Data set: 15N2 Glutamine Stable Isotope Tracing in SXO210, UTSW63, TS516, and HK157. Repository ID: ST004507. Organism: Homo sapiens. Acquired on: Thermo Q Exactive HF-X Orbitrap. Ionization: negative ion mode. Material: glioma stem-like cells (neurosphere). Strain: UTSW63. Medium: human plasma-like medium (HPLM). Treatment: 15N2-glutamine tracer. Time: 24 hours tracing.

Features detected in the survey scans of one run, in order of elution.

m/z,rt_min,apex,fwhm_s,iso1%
333.023,8.47,5.9e4,11,-
356.898,8.47,5.3e4,29,-
223.020,8.47,5.0e4,33,-
335.902,8.47,4.9e4,21,-
488.981,8.47,4.1e4,7,-
378.879,8.47,3.7e4,15,-
196.064,8.47,3.6e4,15,-
197.958,8.47,3.5e4,19,-
368.919,8.47,3.5e4,8,-
338.895,8.47,3.2e4,13,-
213.186,8.47,3.2e4,21,-
258.921,8.49,3.4e5,35,-
215.067,8.49,1.3e5,9,-
346.993,8.49,1.2e5,13,-
118.969,8.49,7.3e4,16,-
344.958,8.49,5.7e4,13,-
362.906,8.49,5.4e4,21,-
339.927,8.49,5.1e4,15,-
233.924,8.49,4.5e4,21,-
162.982,8.49,3.8e4,20,-
286.973,8.49,3.8e4,16,-
303.003,8.49,3.6e4,7,-
440.883,8.49,3.4e4,16,-
335.034,8.49,3.2e4,8,-
232.924,8.51,3.2e5,25,-
173.957,8.51,2.5e5,26,18
181.009,8.51,2.0e5,37,-
232.979,8.51,1.9e5,28,-
270.101,8.51,1.7e5,401,-
286.911,8.51,1.3e5,26,-
236.918,8.51,8.0e4,16,-
344.005,8.51,5.7e4,8,-
234.921,8.51,4.3e4,16,-
337.898,8.51,4.2e4,26,-
456.857,8.51,4.1e4,12,-
155.037,8.51,3.9e4,81,-
94.963,8.51,3.7e4,15,-
238.910,8.51,3.5e4,16,-
137.981,8.51,3.4e4,18,-
101.080,8.51,3.3e4,16,-
119.947,8.53,5.6e4,15,-
198.002,8.53,3.4e4,26,-
132.946,8.53,3.4e4,13,-
209.934,8.55,1.1e5,26,-
220.000,8.55,9.6e4,54,-
105.019,8.55,4.6e4,37,-
210.931,8.57,3.6e5,28,-
165.058,8.57,1.0e5,24,-
403.911,8.57,5.2e4,8,-
301.955,8.57,4.6e4,11,-
210.038,8.57,4.1e4,5,-
299.026,8.57,3.5e4,9,-
311.000,8.57,3.5e4,8,-
236.105,8.57,3.2e4,26,-
145.050,8.59,2.0e5,9,-
197.970,8.59,1.9e5,12,-
144.066,8.59,1.8e5,8,-
325.999,8.59,1.5e5,13,-
170.045,8.59,8.7e4,13,-
243.996,8.59,8.7e4,13,-
231.062,8.59,6.3e4,6,-
239.016,8.59,6.0e4,8,-
280.957,8.59,4.9e4,25,-
492.031,8.59,4.8e4,8,-
351.099,8.59,4.8e4,9,-
142.016,8.59,4.5e4,8,-
470.049,8.59,4.1e4,11,-
211.931,8.59,3.6e4,23,-
217.989,8.61,3.7e5,9,-
300.049,8.61,3.4e5,8,9
295.966,8.61,3.0e5,6,-
261.072,8.61,2.4e5,8,-
281.030,8.61,1.9e5,7,-
304.018,8.61,1.5e5,13,-
333.971,8.61,1.3e5,21,-
275.124,8.61,1.0e5,8,-
161.993,8.61,9.6e4,10,-
357.947,8.61,9.6e4,14,-
217.083,8.61,7.7e4,6,-
321.962,8.61,7.4e4,11,-
199.967,8.61,7.0e4,14,-
140.008,8.61,6.2e4,6,-
400.989,8.61,6.0e4,7,-
362.950,8.61,5.4e4,9,-
466.013,8.61,5.3e4,7,-
213.944,8.61,5.0e4,11,-
260.088,8.61,4.9e4,9,-
243.062,8.61,4.6e4,9,-
481.987,8.61,4.3e4,6,-
258.038,8.61,4.3e4,6,-
187.097,8.61,4.2e4,34,-
93.034,8.61,4.2e4,11,-
332.974,8.61,3.5e4,14,-
199.134,8.61,3.2e4,9,-
303.012,8.63,4.1e5,9,-
191.056,8.63,2.0e5,8,-
237.988,8.63,1.8e5,13,-
318.986,8.63,1.7e5,8,-
341.973,8.63,1.7e5,14,-
139.981,8.63,1.2e5,12,-
140.042,8.63,1.1e5,9,-
99.045,8.63,1.1e5,8,-
140.007,8.63,6.5e4,10,-
385.015,8.63,6.3e4,8,-
265.019,8.63,6.1e4,9,-
317.929,8.63,6.1e4,9,-
78.946,8.63,5.6e4,9,-
224.989,8.63,4.3e4,8,-
380.990,8.63,4.1e4,5,-
261.996,8.63,4.0e4,9,-
346.976,8.63,3.9e4,6,-
399.940,8.63,3.9e4,7,-
343.944,8.63,3.6e4,8,-
444.953,8.63,3.3e4,7,-
222.014,8.65,6.3e5,12,-
320.075,8.65,9.6e4,13,-
182.020,8.65,7.4e4,24,-
423.976,8.65,7.0e4,12,-
140.015,8.65,5.8e4,7,-
439.950,8.65,3.6e4,12,-
253.050,8.67,2.0e5,8,-
179.014,8.67,1.5e5,44,-
341.999,8.67,1.2e5,12,-
319.991,8.67,8.9e4,12,-
259.970,8.67,6.8e4,13,-
139.982,8.67,6.0e4,13,-
279.000,8.67,4.5e4,9,-
237.055,8.67,3.8e4,9,-
438.984,8.67,3.6e4,6,-
233.078,8.67,3.5e4,5,-
315.047,8.69,1.3e5,9,-
164.980,8.69,9.7e4,22,-
269.248,8.69,3.8e4,23,-
300.005,8.69,3.2e4,10,-
361.007,8.71,5.3e5,14,9
360.010,8.71,1.3e5,15,-
78.960,8.71,4.4e4,6,-
133.014,8.71,3.8e4,25,-
376.033,8.71,3.7e4,51,-
87.009,8.73,5.0e5,9,-
367.105,8.73,5.0e5,8,12
282.033,8.73,3.1e5,9,-
261.059,8.73,2.4e5,7,-
125.024,8.73,1.8e5,8,-
366.108,8.73,1.2e5,7,-
205.052,8.73,1.2e5,8,-
116.928,8.73,1.2e5,28,-
309.170,8.73,4.6e4,26,-
284.029,8.73,4.6e4,10,-
237.091,8.73,4.3e4,8,-
138.002,8.73,3.6e4,43,-
97.029,8.73,3.3e4,13,-
171.006,8.75,2.0e5,7,-
134.047,8.75,1.8e5,20,-
221.012,8.75,1.6e5,7,-
183.016,8.75,1.3e5,8,-
121.031,8.75,1.2e5,141,-
315.052,8.75,9.3e4,12,-
395.026,8.75,9.3e4,8,-
478.042,8.75,7.5e4,7,-
411.000,8.75,6.4e4,13,-
195.042,8.75,5.1e4,47,-
344.958,8.75,5.0e4,7,-
251.032,8.75,4.9e4,41,-
159.029,8.75,4.7e4,12,-
101.079,8.75,4.3e4,36,-
437.036,8.75,4.0e4,8,-
184.938,8.75,4.0e4,24,-
197.010,8.75,3.8e4,48,-
372.999,8.75,3.5e4,12,-
179.051,8.76,1.3e5,8,-
316.038,8.76,1.2e5,16,-
179.011,8.76,1.0e5,6,-
212.075,8.76,5.4e4,66,-
278.929,8.76,5.4e4,29,-
116.071,8.76,4.9e4,72,-
265.083,8.76,4.9e4,9,-
239.009,8.76,4.5e4,7,-
209.029,8.76,4.2e4,36,-
397.044,8.76,4.0e4,9,-
214.981,8.76,4.0e4,29,-
201.038,8.76,3.6e4,5,-
73.041,8.76,3.6e4,81,-
174.084,8.78,6.5e5,6,7
174.035,8.78,4.3e5,7,-
174.027,8.78,1.6e5,8,-
224.854,8.78,1.2e5,6,-
171.031,8.78,5.2e4,22,-
337.041,8.78,4.6e4,6,-
355.033,8.78,4.4e4,12,-
101.042,8.78,4.2e4,176,-
196.022,8.80,3.0e5,7,-
156.030,8.80,2.7e5,9,-
175.037,8.80,1.7e5,8,-
293.999,8.80,1.7e5,7,-
278.025,8.80,1.6e5,7,-
211.996,8.80,1.1e5,6,-
337.023,8.80,8.2e4,14,-
315.981,8.80,6.5e4,8,-
512.071,8.80,5.4e4,5,-
